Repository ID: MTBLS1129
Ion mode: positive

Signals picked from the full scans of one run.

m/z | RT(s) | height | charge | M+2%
626.327 | 205 | 1.1e4 | - | -
521.939 | 205 | 6.9e3 | - | -
732.384 | 205 | 6.6e3 | 2 | -
721.383 | 205 | 3.0e4 | 2 | -
654.149 | 205 | 2.5e4 | - | -
654.545 | 205 | 1.6e4 | - | -
653.941 | 205 | 1.5e4 | 1 | -
388.193 | 205 | 1.3e4 | - | -
493.908 | 205 | 1.2e4 | - | -
654.745 | 205 | 9.2e3 | - | -
817.433 | 205 | 8.1e3 | 1 | -
545.790 | 205 | 6.6e3 | - | -
817.923 | 205 | 5.3e3 | - | -
678.689 | 206 | 1.8e4 | - | -
203.063 | 206 | 1.5e4 | 1 | -
581.876 | 206 | 8.5e3 | - | -
678.359 | 206 | 8.2e3 | 1 | -
581.736 | 206 | 6.5e3 | - | -
218.151 | 206 | 5.9e3 | - | -
805.185 | 206 | 5.4e3 | - | -
728.732 | 206 | 5.1e3 | - | -
678.529 | 206 | 1.5e4 | 3 | -
679.030 | 206 | 9.7e3 | - | -
814.023 | 206 | 8.5e3 | - | -
842.595 | 206 | 8.4e3 | - | -
814.225 | 206 | 8.1e3 | - | -
582.031 | 206 | 6.4e3 | - | -
842.396 | 206 | 6.3e3 | - | -
842.796 | 206 | 6.1e3 | - | -
805.389 | 206 | 5.3e3 | - | -
637.866 | 206 | 2.9e4 | 1 | -
232.930 | 206 | 6.8e3 | - | -
759.198 | 207 | 1.6e4 | - | -
758.994 | 207 | 1.4e4 | - | -
632.829 | 207 | 1.2e4 | - | -
759.392 | 207 | 1.1e4 | - | -
758.792 | 207 | 7.4e3 | 1 | -
633.172 | 207 | 6.0e3 | - | -
632.500 | 207 | 5.9e3 | - | -
488.250 | 207 | 1.7e4 | 2 | -
488.502 | 207 | 1.7e4 | - | -
956.512 | 207 | 8.2e3 | 2 | -
645.339 | 207 | 6.1e3 | 3 | -
650.667 | 207 | 1.2e4 | 3 | -
632.664 | 207 | 1.0e4 | 3 | -
237.002 | 207 | 5.5e3 | - | -
361.527 | 208 | 1.3e4 | 3 | -
648.342 | 208 | 1.0e4 | 1 | -
541.780 | 208 | 9.2e3 | 2 | -
760.663 | 208 | 2.8e4 | 2 | -
648.544 | 208 | 2.3e4 | - | -
760.407 | 208 | 1.6e4 | 2 | -
648.948 | 208 | 1.4e4 | - | -
648.336 | 208 | 1.2e4 | 1 | -
540.624 | 208 | 1.1e4 | 3 | -
810.673 | 208 | 9.5e3 | - | -
810.421 | 208 | 9.5e3 | 2 | -
649.143 | 208 | 7.5e3 | - | -
616.323 | 208 | 6.2e3 | - | -
770.153 | 208 | 5.6e3 | - | -
648.742 | 208 | 2.2e4 | - | -
540.786 | 208 | 1.1e4 | - | -
573.279 | 208 | 9.7e3 | 1 | -
600.709 | 208 | 8.7e3 | - | -
395.171 | 208 | 7.4e3 | 3 | -
592.255 | 208 | 7.3e3 | 2 | -
646.493 | 208 | 7.2e3 | - | -
540.454 | 208 | 6.3e3 | - | -
749.877 | 208 | 5.5e3 | 2 | -
810.176 | 208 | 5.4e3 | - | -
584.270 | 208 | 5.4e3 | 2 | -
600.308 | 209 | 1.6e4 | - | -
600.506 | 209 | 1.3e4 | - | -
646.202 | 209 | 1.2e4 | - | -
646.347 | 209 | 1.1e4 | - | -
304.248 | 209 | 1.1e4 | - | -
750.124 | 209 | 9.6e3 | 2 | -
600.104 | 209 | 9.6e3 | - | -
753.734 | 209 | 9.3e3 | 3 | -
753.570 | 209 | 7.1e3 | 2 | -
646.059 | 209 | 8.6e3 | - | -
610.576 | 209 | 9.4e3 | 2 | -
610.326 | 210 | 6.8e3 | 2 | -
813.420 | 210 | 6.6e3 | 3 | -
165.047 | 210 | 6.8e3 | - | -
331.207 | 210 | 9.8e3 | - | -
678.689 | 210 | 6.6e3 | - | -
98.984 | 211 | 5.2e3 | - | -
241.978 | 211 | 2.9e4 | - | -
188.918 | 211 | 1.4e4 | - | -
318.876 | 211 | 1.3e4 | - | -
231.907 | 211 | 1.0e4 | - | -
280.092 | 211 | 8.0e3 | - | -
770.920 | 211 | 3.4e4 | 2 | -
255.945 | 211 | 1.4e4 | - | -
526.934 | 211 | 1.3e4 | 3 | -
781.083 | 211 | 8.5e3 | 3 | -
733.790 | 211 | 7.4e3 | - | -
514.283 | 211 | 6.3e3 | 3 | -
290.945 | 211 | 5.3e3 | - | -
